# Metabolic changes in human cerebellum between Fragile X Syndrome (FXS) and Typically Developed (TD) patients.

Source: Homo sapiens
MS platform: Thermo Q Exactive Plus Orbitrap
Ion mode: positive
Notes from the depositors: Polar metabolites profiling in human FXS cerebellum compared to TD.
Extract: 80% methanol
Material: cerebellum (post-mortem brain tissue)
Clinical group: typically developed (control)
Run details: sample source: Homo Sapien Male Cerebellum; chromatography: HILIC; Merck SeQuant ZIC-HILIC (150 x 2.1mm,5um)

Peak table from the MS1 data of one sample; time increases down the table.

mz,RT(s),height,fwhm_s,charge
244.190,350,3.6e4,158,-
663.452,350,3.5e4,67,-
302.043,350,3.0e4,7,-
160.116,350,2.7e4,13,-
120.081,350,2.5e4,13,-
118.065,351,6.7e4,25,-
115.954,351,5.3e4,194,-
759.221,351,2.6e4,31,-
424.363,351,2.2e4,19,-
172.060,353,8.2e4,13,-
273.090,353,7.5e4,15,-
234.145,353,5.2e4,15,-
129.066,353,3.8e4,48,-
158.027,353,2.9e4,7,-
198.185,353,2.4e4,15,-
140.082,353,2.4e4,16,-
106.053,353,2.2e4,9,-
194.048,354,1.6e5,15,-
176.038,354,9.5e4,10,-
124.112,354,3.4e4,37,-
89.060,354,2.9e4,83,-
126.128,354,2.7e4,42,-
175.108,354,2.7e4,22,-
142.098,356,3.9e4,54,-
231.111,356,3.4e4,174,-
489.360,356,2.5e4,10,-
162.983,356,2.5e4,37,-
230.175,356,2.2e4,7,-
182.118,357,2.2e4,10,-
75.103,357,1.6e4,12,-
184.060,358,4.4e4,12,-
709.515,358,3.5e4,51,-
100.051,358,3.4e4,25,-
211.169,358,2.1e4,18,-
161.092,360,1.2e5,20,-
246.108,360,7.5e4,13,-
194.102,360,4.1e4,35,-
188.092,360,2.7e4,19,-
272.258,360,2.5e4,38,-
114.055,360,2.5e4,34,-
